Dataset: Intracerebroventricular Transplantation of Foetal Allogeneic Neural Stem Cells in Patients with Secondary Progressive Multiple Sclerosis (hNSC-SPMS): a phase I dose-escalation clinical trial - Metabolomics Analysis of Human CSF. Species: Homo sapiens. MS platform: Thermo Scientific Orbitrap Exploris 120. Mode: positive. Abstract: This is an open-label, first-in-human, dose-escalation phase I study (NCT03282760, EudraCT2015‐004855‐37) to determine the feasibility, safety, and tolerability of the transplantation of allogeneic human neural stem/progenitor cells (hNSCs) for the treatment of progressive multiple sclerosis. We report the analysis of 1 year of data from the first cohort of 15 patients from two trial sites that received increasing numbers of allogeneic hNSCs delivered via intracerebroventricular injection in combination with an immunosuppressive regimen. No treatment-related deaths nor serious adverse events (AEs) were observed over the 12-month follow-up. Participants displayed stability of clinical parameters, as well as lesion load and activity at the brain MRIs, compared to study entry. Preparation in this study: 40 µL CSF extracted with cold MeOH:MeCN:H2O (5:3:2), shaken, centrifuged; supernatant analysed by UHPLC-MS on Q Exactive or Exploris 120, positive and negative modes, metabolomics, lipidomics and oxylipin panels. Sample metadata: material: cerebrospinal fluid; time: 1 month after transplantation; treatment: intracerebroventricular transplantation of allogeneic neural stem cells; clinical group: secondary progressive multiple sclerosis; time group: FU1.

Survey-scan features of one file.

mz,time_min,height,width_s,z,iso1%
224.0633,2.45,7.3e5,3,-,-
724.1440,2.45,4.7e5,8,-,-
654.1438,2.45,3.1e5,3,1,47
370.5572,2.45,1.3e5,4,-,-
207.0325,2.45,8.4e4,2,-,-
299.0618,2.46,7.2e5,4,-,-
843.1439,2.46,4.7e5,4,-,-
556.1556,2.46,2.8e5,3,-,-
693.1413,2.46,2.3e5,2,-,-
740.1072,2.46,2.3e5,3,1,65
301.0587,2.46,2.1e5,2,-,-
316.0925,2.46,1.8e5,2,-,-
79.0291,2.46,1.0e5,7,-,-
299.0792,2.46,3.6e5,2,-,-
401.2876,2.47,6.3e5,1,-,-
315.0931,2.47,5.9e5,3,-,-
225.0605,2.47,5.8e5,3,-,-
692.1451,2.47,5.1e5,3,1,46
359.0287,2.47,4.7e5,3,-,-
725.1416,2.47,4.5e5,6,1,48
691.1390,2.47,4.3e5,3,-,-
382.0446,2.47,3.5e5,3,-,-
739.1065,2.47,2.6e5,4,-,-
522.1183,2.47,2.4e5,3,-,-
373.0806,2.47,2.1e5,3,-,-
327.3816,2.47,2.1e5,3,-,-
281.0515,2.47,2.1e5,4,-,-
370.0569,2.47,1.9e5,4,-,-
716.2291,2.47,1.8e5,4,-,-
249.0585,2.47,1.7e5,3,-,-
765.1282,2.47,1.4e5,3,-,-
140.0683,2.47,1.3e5,3,-,-
677.1220,2.47,1.2e5,3,-,-
67.0416,2.47,8.9e4,3,-,-
357.2611,2.47,6.9e5,1,-,-
844.1445,2.47,3.4e5,4,1,84
449.1141,2.47,1.5e5,3,-,-
113.9638,2.47,1.4e5,3,-,-
313.2350,2.47,6.7e5,2,-,-
326.3782,2.47,5.3e5,4,-,-
174.1277,2.47,1.7e5,8,-,-
308.0257,2.48,3.4e5,4,-,-
447.0996,2.48,2.3e5,4,1,40
355.2842,2.48,1.6e5,2,-,-
360.0280,2.48,1.4e5,4,-,-
170.0964,2.48,1.0e5,7,-,-
225.0429,2.48,7.8e4,2,-,-
501.1080,2.48,2.3e5,2,-,-
113.0711,2.48,1.5e5,6,-,-
337.0751,2.48,8.9e4,5,-,-
127.0867,2.48,6.4e4,2,-,-
845.1135,2.49,1.2e5,2,-,-
414.0908,2.49,6.8e4,3,-,-
82.0482,2.49,6.5e4,2,-,-
114.0663,2.49,4.6e4,1,-,-
226.1591,2.50,7.0e5,1,-,-
569.2513,2.50,3.5e5,1,-,-
371.1830,2.50,1.7e5,1,-,-
564.2959,2.50,1.6e5,1,-,-
846.1146,2.50,1.2e5,2,1,84
228.2686,2.50,5.7e4,4,-,-
811.6689,2.50,3.8e4,4,-,-
123.9645,2.50,6.2e5,6,-,-
80.0495,2.50,4.8e5,6,-,-
141.9587,2.50,1.0e5,5,-,-
841.1558,2.50,9.7e4,3,1,81
112.0181,2.50,9.7e4,6,-,-
269.2087,2.50,7.5e4,2,-,-
788.6159,2.50,7.2e4,5,-,-
840.1573,2.50,6.7e4,1,-,-
427.2668,2.50,5.8e4,1,-,-
422.8822,2.50,5.4e4,5,-,-
928.2483,2.50,5.4e4,2,-,-
760.5855,2.50,5.4e4,5,-,-
782.5678,2.50,5.4e4,5,-,-
105.9537,2.51,2.5e5,3,-,-
523.1828,2.51,1.7e5,1,-,-
431.9173,2.51,1.1e5,5,-,-
391.1086,2.51,7.7e4,4,-,-
912.1970,2.51,7.3e4,3,-,-
913.1976,2.51,7.1e4,3,1,87
109.0225,2.51,6.8e4,5,-,-
100.0759,2.51,6.4e4,5,-,-
304.8943,2.51,6.4e4,5,-,-
100.1123,2.51,6.4e4,5,-,-
80.9479,2.51,4.6e4,4,-,-
548.0590,2.51,4.5e4,2,-,-
114.0735,2.51,4.3e4,3,-,-
199.1805,2.51,4.2e4,4,-,-
186.9810,2.51,4.1e4,5,-,-
813.6850,2.51,4.0e4,5,-,-
624.8475,2.51,6.1e4,5,-,-
744.8525,2.51,5.5e4,5,-,-
153.1386,2.51,4.2e4,5,-,-
835.6666,2.51,3.9e4,3,1,53
412.0933,2.52,3.5e5,7,-,-
283.2243,2.52,1.2e5,2,-,-
635.1477,2.52,2.0e5,4,1,35
147.9774,2.52,1.0e5,5,-,-
711.1291,2.52,3.1e5,1,1,59
499.9049,2.52,6.9e4,5,-,-
399.2718,2.52,6.3e4,1,-,-
99.5124,2.52,4.9e4,4,-,-
109.5218,2.52,4.2e4,3,-,-
575.1267,2.52,3.9e4,1,-,-
701.1382,2.52,3.9e4,2,-,-
639.4088,2.52,3.9e4,2,-,-
299.2581,2.52,3.8e4,4,-,-
147.9837,2.53,5.4e5,6,-,-
628.1952,2.53,2.2e5,5,1,46
593.1581,2.53,1.6e5,2,1,44
110.5219,2.53,1.0e5,4,-,-
124.0870,2.53,9.3e4,7,-,-
556.8602,2.53,8.3e4,5,-,-
501.1079,2.53,6.9e4,1,-,-
406.9526,2.53,4.9e4,5,-,-
248.1699,2.53,4.3e4,4,-,-
103.9556,2.53,5.7e5,4,-,-
633.1506,2.53,4.9e5,5,1,52
612.2001,2.53,3.1e5,4,1,50
449.0787,2.53,1.5e5,1,1,34
488.8726,2.53,1.3e5,5,-,-
471.0608,2.53,1.1e5,1,1,33
554.1762,2.53,9.0e4,5,-,-
355.2456,2.53,7.4e4,1,-,-
853.2308,2.53,7.1e4,5,-,-
595.3824,2.53,6.8e4,1,-,-
539.0482,2.53,6.5e4,1,-,-
692.8354,2.53,5.8e4,5,-,-
474.9401,2.53,5.2e4,5,-,-
433.0647,2.53,5.0e4,3,-,-
522.1498,2.53,4.9e4,3,-,-
101.0711,2.53,3.9e4,3,-,-
836.1995,2.53,3.8e4,4,-,-
561.1286,2.54,1.0e5,5,-,-
329.1596,2.54,7.7e4,5,-,-
503.3557,2.54,5.1e4,1,-,-
432.9181,2.54,4.4e4,4,-,-
313.2737,2.54,4.4e4,5,-,-
617.1555,2.54,2.0e5,3,1,48
145.9792,2.54,1.9e5,6,-,-
621.0778,2.54,1.0e5,4,-,-
551.3559,2.54,7.7e4,2,-,-
105.0425,2.54,5.3e4,3,-,-
546.4007,2.54,4.9e4,1,-,-
103.9555,2.55,5.7e5,2,-,-
591.4085,2.55,5.2e4,2,-,-
561.1109,2.55,5.9e5,2,1,39
303.2531,2.55,4.1e5,1,1,20
931.2045,2.55,2.0e5,4,-,-
507.3295,2.55,1.5e5,2,1,30
651.1248,2.55,1.2e5,1,1,52
220.1163,2.55,6.9e4,1,-,-
427.2207,2.55,5.4e4,4,-,-
556.1555,2.55,4.7e4,2,-,-
618.1017,2.56,3.7e5,1,1,38
623.0571,2.56,3.3e5,1,1,43
285.2425,2.56,3.2e5,1,1,20
691.0445,2.56,2.3e5,1,1,46
463.3032,2.56,2.2e5,2,1,30
933.2039,2.56,1.2e5,5,1,58
783.1668,2.56,1.1e5,2,1,62
713.0265,2.56,1.1e5,1,-,-
645.0389,2.56,7.2e4,1,-,-
547.3822,2.56,7.2e4,1,-,-
399.2144,2.56,5.1e4,2,-,-
419.2769,2.56,2.8e5,2,1,25
693.1177,2.56,1.1e5,2,1,58
927.2495,2.56,4.6e4,5,-,-
373.2949,2.56,4.4e4,2,-,-
781.1882,2.56,3.2e5,5,1,64
375.2507,2.56,2.6e5,1,-,-
712.1293,2.56,1.6e5,2,-,-
493.0428,2.56,1.2e5,1,-,-
776.2326,2.56,1.1e5,5,1,66
688.1620,2.56,1.0e5,2,1,54
523.1828,2.56,7.0e4,2,-,-
414.3215,2.56,5.0e4,1,-,-
89.5068,2.57,2.6e5,2,-,-
431.0681,2.57,1.9e5,4,1,29
363.2507,2.57,1.6e5,2,-,-
638.1098,2.57,7.0e4,1,-,-
360.3626,2.57,4.5e4,5,-,-
459.3295,2.57,1.5e5,1,-,-
854.2295,2.57,7.7e4,1,-,-
322.0777,2.58,6.7e5,2,-,-
484.1505,2.58,3.6e5,2,-,-
150.0444,2.58,2.9e5,2,-,-
415.3034,2.58,2.8e5,1,-,-
249.0584,2.58,1.7e5,2,-,-
645.0934,2.58,1.7e5,1,-,-
338.1091,2.58,1.5e5,2,-,-
225.0429,2.58,1.4e5,2,-,-
283.0486,2.58,1.0e5,2,-,-
241.0742,2.59,6.8e5,2,-,-
177.0397,2.59,3.3e5,2,-,-
191.0709,2.59,2.9e5,2,-,-
621.0880,2.59,2.8e5,1,-,-
517.0502,2.59,2.6e5,1,-,-
512.3250,2.59,2.3e5,1,-,-
809.5866,2.59,2.2e5,3,1,43
544.0717,2.59,2.0e5,1,-,-
264.0903,2.59,1.9e5,2,-,-
174.0400,2.59,1.9e5,2,-,-
469.0827,2.59,1.9e5,2,-,-
359.0285,2.59,1.8e5,2,-,-
597.1269,2.59,1.7e5,1,-,-
357.0670,2.59,1.6e5,2,-,-
282.0508,2.59,1.4e5,2,-,-
207.0867,2.59,1.3e5,2,-,-
147.0664,2.59,1.1e5,1,-,-
243.0711,2.59,1.0e5,2,-,-
301.0763,2.59,8.1e4,2,-,-
168.0550,2.59,4.8e5,2,-,-
508.1892,2.59,4.7e5,2,1,36
73.0465,2.59,4.5e5,1,-,-
300.0609,2.59,3.0e5,2,-,-
242.0739,2.59,1.5e5,2,-,-
147.0643,2.59,1.2e5,2,-,-
364.9307,2.59,1.1e5,3,-,-
141.9586,2.59,1.0e5,2,-,-
382.0448,2.59,9.6e4,1,-,-
327.2507,2.60,6.4e5,2,-,-
713.1071,2.60,2.9e5,2,-,-
714.1076,2.60,2.6e5,1,1,57
838.8386,2.60,2.0e5,5,-,-
468.1253,2.60,1.5e5,2,-,-
284.3312,2.60,1.4e5,7,-,-
324.0746,2.60,1.4e5,2,-,-
300.0786,2.60,1.5e5,2,-,-
69.0447,2.60,1.5e5,13,-,-
566.8890,2.61,5.5e5,23,-,-
917.1529,2.61,5.4e5,2,1,72
931.2049,2.61,5.4e5,4,-,-
932.2053,2.61,5.4e5,2,1,74
303.2530,2.61,5.1e5,1,-,-
285.2423,2.61,4.5e5,1,-,-
437.1937,2.61,3.8e5,1,-,-
103.9555,2.61,3.6e5,1,-,-
140.0682,2.61,2.4e5,2,-,-
325.2351,2.61,1.3e5,1,-,-
395.2770,2.61,1.2e5,1,-,-
425.3235,2.61,1.2e5,1,-,-
879.1675,2.61,1.1e5,2,-,-
556.8600,2.61,9.0e4,2,-,-
875.1586,2.61,8.8e4,1,-,-
692.8352,2.61,7.6e4,12,-,-
852.2306,2.61,6.4e5,2,1,72
704.2118,2.61,2.9e5,5,-,-
67.0416,2.61,5.2e4,6,-,-
561.1109,2.61,4.0e5,3,1,43
283.2243,2.61,1.4e5,1,-,-
444.3095,2.61,7.9e4,1,-,-
100.1123,2.61,6.7e4,12,-,-
523.1829,2.61,5.4e4,3,-,-
557.1558,2.61,4.5e4,3,-,-
431.0679,2.61,4.4e4,1,-,-
84.0445,2.61,4.3e4,5,-,-
270.2792,2.62,4.7e5,1,1,19
105.9537,2.62,2.8e5,5,-,-
446.2848,2.62,2.6e5,1,2,45
413.0904,2.62,1.4e5,7,-,-
112.0181,2.62,7.5e4,7,-,-
123.9645,2.62,6.8e5,5,-,-
110.0202,2.62,6.2e5,12,-,-
103.9555,2.62,5.6e5,4,-,-
545.0796,2.62,3.9e5,1,1,49
424.2719,2.62,2.4e5,1,2,79
412.0932,2.62,1.8e5,8,-,-
540.1240,2.62,1.1e5,2,1,40
147.9774,2.62,1.1e5,5,-,-
341.2663,2.62,9.1e4,4,-,-
523.0975,2.62,6.0e4,2,-,-
248.1700,2.62,5.2e4,12,-,-
679.4185,2.63,3.6e5,1,1,43
89.5068,2.63,1.4e5,11,-,-
556.1557,2.63,9.6e4,2,-,-
723.1432,2.63,7.3e4,2,-,-
355.0699,2.63,7.0e5,1,1,22
711.1281,2.63,5.8e5,1,1,58
613.1478,2.63,5.7e5,1,1,46
649.4504,2.63,2.2e5,2,-,-
657.1119,2.63,2.0e5,1,1,51
651.1042,2.63,1.9e5,1,1,50
658.2060,2.63,1.8e5,1,-,-
447.1006,2.63,1.8e5,2,-,-
640.1250,2.63,1.4e5,1,-,-
706.1730,2.63,1.4e5,1,-,-
521.1183,2.63,1.3e5,2,1,44
644.4948,2.63,1.3e5,2,1,31
727.1434,2.63,6.6e4,2,-,-
629.0988,2.63,5.7e4,2,-,-
645.0935,2.63,5.1e4,1,-,-
712.1657,2.63,5.1e4,4,-,-
232.1696,2.63,4.0e4,1,-,-
783.1672,2.64,4.5e5,2,1,71
98.5122,2.64,2.1e5,12,-,-
373.0806,2.64,2.0e5,1,1,25
778.2118,2.64,1.2e5,2,1,55
781.5290,2.64,1.1e5,1,-,-
572.1505,2.64,9.5e4,2,1,42
105.0425,2.64,6.7e4,14,-,-
402.2586,2.64,5.6e4,1,-,-
776.2325,2.64,5.1e4,4,-,-
605.4240,2.64,4.1e5,2,1,35
600.4685,2.64,2.3e5,2,1,30
705.2116,2.64,1.4e5,5,-,-
593.1579,2.64,8.7e4,2,1,43
649.1247,2.64,7.0e4,2,1,58
577.1055,2.64,6.1e4,2,1,38
543.1370,2.64,5.2e4,2,-,-
271.2268,2.64,4.3e4,5,-,-
703.2145,2.65,4.7e5,5,-,-
556.4422,2.65,4.1e5,2,1,32
423.3082,2.65,2.3e5,3,-,-
632.1539,2.65,1.4e5,1,-,-
737.5032,2.65,1.2e5,1,-,-
639.1067,2.65,1.0e5,1,-,-
538.1815,2.65,1.0e5,2,1,40
927.2504,2.65,8.9e4,3,1,68
926.2494,2.65,8.4e4,4,-,-
611.1685,2.65,5.3e4,1,-,-
669.1745,2.65,4.4e4,2,-,-
599.0883,2.65,4.3e4,1,-,-
727.2754,2.65,5.0e5,1,1,33
700.3144,2.65,4.1e5,1,1,34
713.1073,2.65,2.6e5,1,1,55
682.3639,2.65,2.0e5,2,1,38
795.2624,2.65,1.6e5,1,1,26
710.3951,2.65,8.4e4,1,1,44
863.2501,2.65,8.2e4,1,-,-
931.2365,2.65,5.1e4,1,-,-
656.2270,2.65,4.9e4,2,-,-
561.3976,2.65,6.7e5,2,1,32
747.1525,2.65,4.8e4,4,-,-
124.0871,2.66,7.2e5,1,-,-
113.0711,2.66,7.1e5,1,-,-
512.4160,2.66,5.5e5,2,1,31
83.0605,2.66,3.8e5,1,-,-
693.4765,2.66,1.7e5,1,-,-
613.1480,2.66,4.4e5,1,-,-
658.2057,2.66,2.1e5,1,1,48
615.1440,2.66,1.1e5,2,1,49
838.1219,2.66,3.8e4,4,-,-
651.1040,2.67,3.6e5,2,1,54
657.1120,2.67,3.0e5,1,1,65
649.4503,2.67,2.1e5,1,1,46
644.4946,2.67,1.3e5,1,-,-
170.0964,2.67,9.1e4,12,-,-
171.1492,2.67,7.5e4,12,-,-
725.0992,2.67,7.0e4,1,-,-
744.8521,2.67,6.7e4,5,-,-
912.1978,2.67,1.9e5,4,-,-
913.1983,2.67,1.8e5,4,1,83
174.1277,2.67,1.5e5,12,-,-
762.1807,2.67,1.1e5,3,1,66
158.0964,2.67,1.0e5,9,-,-
745.1543,2.67,1.0e5,5,1,60
760.8226,2.67,5.6e4,6,-,-
807.6356,2.67,4.6e4,3,-,-
628.1589,2.67,3.9e4,2,-,-
468.3897,2.68,6.3e5,2,1,21
113.0711,2.68,5.4e5,1,-,-
124.0870,2.68,4.7e5,1,-,-
83.0605,2.68,3.2e5,1,-,-
102.1279,2.68,2.8e5,13,-,-
87.0918,2.68,2.5e5,1,-,-
380.3371,2.68,2.2e5,2,1,26
600.4686,2.68,1.8e5,1,-,-
126.1027,2.68,1.5e5,3,-,-
101.0711,2.68,1.4e5,4,-,-
767.1362,2.68,1.3e5,3,1,64
352.8976,2.68,1.3e5,16,-,-
782.1889,2.68,9.7e4,6,-,-
88.1122,2.68,8.0e4,12,-,-
724.1441,2.68,5.6e4,2,1,63
430.3892,2.68,5.5e4,4,-,-
635.8800,2.68,5.0e4,4,-,-
633.1156,2.68,4.8e4,1,-,-
304.8944,2.68,4.5e4,8,-,-
873.1593,2.68,4.0e4,2,1,57
82.0526,2.68,3.9e4,3,-,-
789.1178,2.68,3.8e4,5,-,-
80.0495,2.68,6.7e5,11,-,-
713.1073,2.68,5.1e5,1,1,53
531.2745,2.68,3.6e5,1,1,27
548.3010,2.68,3.6e5,2,1,37
424.3634,2.68,3.2e5,2,1,24
605.4240,2.68,2.7e5,1,1,39
540.8896,2.68,2.6e5,16,-,-
576.3326,2.68,1.6e5,1,1,48
835.1237,2.68,1.5e5,5,1,71
474.9402,2.68,7.0e4,2,-,-
363.3105,2.68,6.4e4,3,-,-
110.5218,2.68,4.6e4,3,-,-
545.0796,2.69,6.6e5,1,1,40
427.3031,2.69,5.1e5,1,1,21
690.1412,2.69,1.9e5,1,1,47
655.1042,2.69,1.6e5,1,1,46
569.2304,2.69,1.2e5,1,-,-
